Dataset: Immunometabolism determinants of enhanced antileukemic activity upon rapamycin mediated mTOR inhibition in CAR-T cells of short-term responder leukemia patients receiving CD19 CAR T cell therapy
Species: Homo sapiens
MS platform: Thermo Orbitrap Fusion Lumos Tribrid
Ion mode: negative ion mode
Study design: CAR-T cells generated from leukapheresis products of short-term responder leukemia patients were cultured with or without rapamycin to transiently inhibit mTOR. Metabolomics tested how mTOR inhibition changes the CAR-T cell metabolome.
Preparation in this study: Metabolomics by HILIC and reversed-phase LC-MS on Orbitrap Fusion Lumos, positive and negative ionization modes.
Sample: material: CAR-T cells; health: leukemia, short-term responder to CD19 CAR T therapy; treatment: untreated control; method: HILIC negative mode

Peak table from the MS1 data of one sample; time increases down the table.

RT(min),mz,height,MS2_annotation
0.58,158.939,9.7e6,
0.58,141.017,3.1e6,
0.59,117.929,1.5e6,
0.65,117.929,1.4e6,
0.66,112.986,1.2e7,C2F3O2-
0.67,119.017,1.2e6,
0.72,141.017,2.9e6,
0.76,155.002,2.0e6,
0.77,298.943,1.1e6,
0.79,117.929,1.4e6,
0.87,155.002,1.9e6,
0.89,158.939,1.1e7,
0.94,473.283,3.9e6,C28H42O4P-
0.95,265.148,6.3e6,
0.96,91.022,3.0e6,
0.96,465.304,2.6e6,
0.99,149.010,4.5e6,
1.00,165.041,1.9e7,
1.00,166.040,1.9e6,
1.00,695.312,3.3e7,
1.00,678.297,1.2e6,
1.00,119.017,1.2e6,
1.00,179.038,6.4e5,C6H11O4S-
1.00,289.999,6.2e5,
1.02,299.026,2.1e6,
1.02,77.257,8.6e5,
1.02,250.145,6.5e5,
1.03,225.008,9.7e5,
1.03,447.064,9.6e5,
1.03,396.218,8.0e5,
1.03,429.108,6.6e5,
1.04,297.047,7.2e6,
1.04,339.200,5.2e6,
1.04,233.155,1.4e6,
1.04,698.287,6.4e5,
1.05,313.078,1.5e7,
1.05,325.184,1.2e7,
1.05,91.022,5.1e6,
1.05,373.045,2.4e6,
1.05,93.001,1.7e6,
1.05,671.268,1.7e6,
1.05,74.991,1.4e6,
1.05,119.035,1.3e6,
1.05,741.355,1.2e6,
1.05,583.187,1.1e6,
1.05,655.422,1.1e6,
1.05,172.958,1.0e6,
1.05,706.636,1.0e6,
1.05,671.417,9.2e5,
1.05,708.651,7.3e5,
1.05,355.089,6.1e5,
1.06,311.169,1.3e7,C17H27O3S-
1.06,653.302,1.5e6,C33H51O9P2-
1.06,687.412,8.4e5,
1.06,361.158,6.5e5,
1.07,239.060,5.1e7,C8H15O6S-
1.07,223.028,3.6e7,
1.07,240.060,7.2e6,
1.07,241.057,5.2e6,
1.07,297.153,5.1e6,
1.07,224.028,4.6e6,
1.07,225.025,3.6e6,
1.07,371.066,2.0e6,
1.07,535.187,9.9e5,
1.07,501.416,9.5e5,
1.08,393.374,2.6e6,
1.08,473.385,2.3e6,
1.08,395.390,1.9e6,
1.08,596.526,1.7e6,
1.08,395.244,1.1e6,
1.08,536.505,1.1e6,
1.08,75.009,5.2e5,
1.09,365.342,4.3e6,C24H45O2-
1.09,367.358,3.7e6,
1.09,445.354,2.9e6,
1.09,89.024,1.4e6,C3H5O3-
1.09,394.281,1.2e6,
1.09,526.260,8.1e5,
1.09,219.103,7.6e5,
1.10,417.322,2.6e8,C23H45O6-
1.10,400.307,1.2e7,
1.10,339.327,1.9e6,
1.10,337.311,1.6e6,
1.10,251.096,1.5e6,
1.10,104.330,5.3e5,
1.11,311.296,2.8e6,
1.11,403.307,1.3e6,
1.12,283.264,1.2e8,C18H35O2-
1.12,389.291,2.8e7,
1.12,393.278,4.9e6,
1.12,641.573,4.6e6,
1.12,239.129,2.7e6,
1.12,309.280,2.3e6,
1.12,331.264,1.7e6,
1.12,395.275,1.6e6,
1.12,329.249,1.5e6,
1.12,305.249,1.4e6,
1.12,195.139,1.0e6,
1.12,307.264,8.8e5,
1.12,365.267,7.2e5,
1.12,295.264,5.5e5,
1.13,255.233,6.1e7,
1.13,281.249,1.6e7,
1.13,158.939,1.4e7,
1.13,303.233,3.4e6,
1.13,613.542,3.3e6,C37H73O6-
1.13,279.233,2.3e6,
1.13,327.233,1.9e6,
1.13,269.249,1.4e6,
1.13,261.134,9.1e5,
1.13,241.217,6.7e5,
1.13,291.200,5.3e5,
1.14,227.202,1.4e6,
1.14,253.217,1.3e6,
1.14,223.134,1.3e6,
1.14,372.276,1.3e6,
1.14,365.246,7.3e5,
1.14,669.165,7.0e5,
1.14,414.287,6.2e5,
1.15,431.301,5.2e6,C23H43O7-
1.15,653.302,3.0e6,
1.15,239.093,2.7e6,
1.15,297.243,2.4e6,
1.15,151.113,1.6e6,
1.15,195.103,1.1e6,
1.15,353.152,8.5e5,
1.15,211.098,7.3e5,
1.15,337.236,6.8e5,
1.16,473.218,9.2e6,
1.16,165.041,7.4e6,
1.16,446.150,2.5e6,
1.16,225.062,2.1e6,
1.16,269.212,1.5e6,
1.16,413.197,1.5e6,
1.16,277.182,1.3e6,
1.16,172.958,1.3e6,
1.16,130.944,9.1e5,
1.16,149.010,8.3e5,
1.16,166.040,7.9e5,
1.17,116.929,2.2e7,
1.17,182.989,6.4e6,C3HF6O2-
1.17,117.929,2.5e6,
1.17,299.259,1.8e6,
1.17,461.349,1.6e6,
1.17,241.145,1.2e6,
1.17,114.934,1.1e6,
1.17,156.945,9.4e5,
1.17,138.020,6.9e5,
1.17,118.927,6.0e5,
1.17,449.174,5.4e5,
1.18,158.939,2.0e7,
1.18,433.317,5.5e6,
1.18,159.939,2.3e6,
1.18,428.184,1.3e6,
1.18,99.926,1.1e6,
1.18,102.010,1.0e6,
1.18,271.228,9.2e5,
1.18,423.152,8.1e5,
1.18,448.174,7.6e5,
1.18,409.273,6.5e5,
1.18,243.010,5.3e5,
1.18,213.150,5.3e5,
1.18,249.150,5.2e5,
1.19,293.176,1.8e7,C17H25O4-
1.19,445.200,1.6e7,
1.19,236.105,4.1e6,
1.19,221.155,3.1e6,
1.19,355.168,2.7e6,
1.19,309.171,2.6e6,C17H25O5-
1.19,385.179,1.4e6,
1.19,220.147,8.9e5,
1.19,121.030,7.2e5,
1.19,135.045,5.4e5,
1.19,134.895,5.3e5,
1.20,491.359,1.9e6,
1.20,401.041,1.7e6,
1.20,171.103,6.2e5,
1.20,242.176,6.0e5,
1.20,352.213,5.2e5,
1.21,722.514,2.4e6,C41H74NO7P [M-H]-
1.21,750.544,2.4e6,C43H78NO7P [M-H]-
1.21,748.528,2.0e6,C43H75NO7P-
1.21,747.518,1.2e6,
1.21,746.514,1.0e6,
1.21,411.239,8.9e5,
1.21,774.544,8.7e5,
1.21,752.558,7.9e5,
1.21,776.559,7.7e5,
1.21,132.923,7.6e5,
1.22,766.540,2.3e6,
1.22,119.035,1.4e6,
1.22,744.555,1.3e6,
1.22,742.540,1.1e6,
1.22,792.575,1.0e6,
1.22,73.029,9.8e5,
1.22,700.529,6.6e5,
1.22,790.561,5.8e5,
1.30,100.934,4.7e6,
1.30,341.966,7.3e5,
1.30,130.944,3.7e6,
1.31,761.582,1.3e6,
1.31,132.923,9.3e5,
1.31,239.033,6.7e5,
1.31,101.934,5.4e5,
1.32,115.921,2.0e6,
1.33,134.047,7.5e5,
1.36,155.002,2.0e6,
1.36,297.153,1.1e6,C16H25O3S-
1.37,311.169,2.4e6,C17H27O3S-
1.37,119.017,1.5e6,
1.38,325.184,2.2e6,
1.38,93.009,8.0e5,C4HN2O-
1.38,339.200,6.1e5,
1.39,82.954,5.5e5,
1.40,195.049,6.6e5,
1.41,155.002,1.9e6,
1.43,277.181,5.5e5,
1.50,158.939,7.2e6,
1.51,155.002,2.1e6,
1.51,179.038,7.4e5,
1.52,242.176,5.6e5,
1.53,199.007,1.3e6,C8H7O4S-
1.53,94.981,5.8e5,
1.54,112.986,1.6e7,C2F3O2-
1.54,116.929,1.4e7,
1.54,283.264,1.4e7,
1.54,255.233,8.4e6,
1.54,182.989,6.9e6,C3HF6O2-
1.54,117.929,1.6e6,
1.54,114.934,7.6e5,
1.54,269.212,5.2e5,C16H29O3-
1.55,287.994,3.8e7,
1.55,286.000,2.0e6,
1.58,158.939,9.5e6,
1.61,293.176,6.2e6,C17H25O4-
1.61,236.105,1.4e6,
1.61,171.103,1.4e6,
1.61,221.155,1.1e6,
1.61,356.172,8.9e5,
1.62,309.171,7.1e5,C17H25O5-
1.63,243.010,5.3e5,
1.70,179.054,5.9e5,
1.71,146.966,2.2e6,
1.72,290.969,1.2e6,
1.72,161.914,8.6e5,
1.74,134.895,5.6e5,
1.78,193.108,7.4e5,
1.79,102.010,7.2e5,
1.85,242.176,3.5e6,
1.86,155.002,1.7e6,
1.88,134.895,5.6e5,
1.89,173.118,5.2e5,
1.90,158.939,7.7e6,
1.95,155.002,1.8e6,
1.96,85.004,1.1e6,C2HN2O2-
1.99,132.076,3.1e6,
2.05,158.939,8.7e6,
2.05,155.002,1.7e6,
2.07,297.134,2.6e6,C15H21O6-
2.13,357.156,5.7e5,C17H25O8-
2.15,155.002,1.9e6,
2.18,158.939,9.1e6,
2.27,117.929,1.1e6,
2.28,119.017,1.2e6,
2.33,141.017,2.0e6,
2.37,158.939,9.6e6,
2.39,159.939,1.2e6,
2.43,155.002,1.8e6,
2.44,117.929,1.1e6,
2.47,141.017,1.9e6,
2.47,121.030,6.6e5,
2.56,111.020,9.0e5,
2.57,261.134,5.3e5,C12H21O6-
2.62,75.009,7.8e5,
2.68,168.067,7.8e5,pyridoxine; C8H11NO3 [M-H]-
2.72,116.929,9.6e6,
2.73,129.056,2.2e6,
2.74,740.525,5.6e5,C41H76NO8P [M-H]-
2.75,101.024,5.5e5,
2.76,123.902,5.9e5,
2.79,87.009,5.3e5,C3H3O3-
2.80,101.024,6.1e5,C4H5O3-
2.83,119.976,1.6e6,
2.83,132.868,5.5e5,
2.88,113.024,7.3e5,
2.93,158.939,9.4e6,
2.95,117.929,1.2e6,
2.97,213.017,6.1e5,
3.02,80.917,2.2e6,
3.05,78.919,2.8e6,
3.06,155.002,1.5e6,
3.07,131.035,6.8e5,
3.07,115.040,6.6e5,
3.09,155.002,1.5e6,
3.10,158.939,9.0e6,
3.10,80.917,5.1e6,
3.12,141.017,1.6e6,C4H6NaO4-
3.13,78.919,5.8e6,
3.15,78.919,6.1e6,
3.17,158.939,8.7e6,
3.17,92.059,1.4e6,
3.17,87.009,1.0e6,C3H3O3-
3.18,80.917,7.7e6,
3.18,122.976,5.5e5,C2H3O4S-
3.23,115.040,5.8e5,
3.24,80.917,8.5e6,
3.24,78.919,7.5e6,
3.26,155.002,1.5e6,
3.27,113.024,1.1e6,
3.28,131.035,6.9e5,
3.32,78.919,5.7e6,
3.33,353.049,1.9e6,
3.33,155.002,1.5e6,
3.33,122.976,9.9e5,C2H3O4S-
3.35,87.009,9.7e5,C3H3O3-
3.36,158.939,9.1e6,
3.44,155.002,1.5e6,
3.47,158.939,8.6e6,
3.49,117.929,1.1e6,
3.53,155.002,1.6e6,
3.63,73.030,8.1e5,
3.68,117.929,1.1e6,
3.69,158.939,8.5e6,
3.80,87.009,6.9e5,C3H3O3-
3.81,155.002,1.6e6,
3.85,155.002,1.5e6,
3.86,164.043,1.3e7,
3.86,158.939,8.8e6,
3.87,92.059,2.2e6,
3.87,333.003,8.3e5,
3.87,246.046,5.5e5,
3.99,129.056,1.2e6,
3.99,122.084,2.1e6,
3.99,155.002,1.6e6,
4.07,158.939,8.7e6,
4.07,129.056,1.3e6,
4.11,122.084,4.2e6,
4.15,155.002,1.6e6,
4.15,129.056,1.3e6,
4.21,112.986,1.1e7,
4.21,122.084,5.6e6,
4.21,141.017,1.7e6,C4H6NaO4-
4.23,159.939,1.1e6,
4.27,94.981,7.3e5,CH3O3S-
4.28,155.002,1.6e6,
4.36,122.084,6.1e6,
4.43,158.939,7.9e6,
4.43,122.084,6.1e6,
4.46,158.939,8.0e6,
4.47,160.936,5.4e5,
4.49,119.017,1.1e6,
4.50,122.084,6.2e6,
4.53,122.084,6.1e6,
4.54,155.002,1.6e6,
4.60,158.939,7.6e6,
4.61,122.084,5.8e6,
4.66,116.929,7.1e6,
4.73,122.976,6.7e6,C2H3O4S-
4.73,155.002,1.6e6,
4.76,158.939,7.4e6,
4.77,94.981,8.2e5,CH3O3S-
4.80,112.986,1.1e7,C2F3O2-
4.80,116.929,7.1e6,
4.86,122.084,5.8e6,
4.91,122.084,5.9e6,
4.93,122.084,5.9e6,
4.95,158.939,6.5e6,
4.98,122.084,5.9e6,
5.02,122.084,6.2e6,
5.02,181.072,5.6e5,
5.13,85.004,1.3e6,C2HN2O2-
5.13,102.010,1.0e6,
5.18,178.051,1.9e6,4-Acetamidobenzoic acid; C9H9NO3 [M-H]-
5.18,87.009,5.5e5,C3H3O3-
5.25,87.009,5.7e5,C3H3O3-
5.26,750.545,7.8e5,C43H78NO7P [M-H]-
5.26,119.017,7.5e5,
5.31,87.009,5.9e5,C3H3O3-
5.33,94.981,8.7e5,CH3O3S-
5.33,79.957,5.9e5,
5.40,119.017,7.1e5,
5.41,87.009,6.7e5,C3H3O3-
5.41,112.052,6.5e5,
5.48,722.514,9.3e5,C41H74NO7P [M-H]-
5.52,122.084,1.1e7,
5.52,122.976,9.6e6,C2H3O4S-
5.52,87.009,6.7e5,C3H3O3-
5.55,123.087,6.7e5,
5.63,119.017,7.2e5,
5.65,85.004,6.7e5,C2HN2O2-
5.67,135.031,3.6e6,C5H3N4O-
5.69,119.017,7.0e5,
5.79,119.017,7.6e5,
5.79,85.004,6.3e5,C2HN2O2-
5.89,766.540,1.3e6,
5.91,85.004,7.5e5,C2HN2O2-
5.95,792.576,5.7e5,
5.99,119.035,1.1e6,
6.09,155.002,1.5e6,
6.10,158.939,5.9e6,
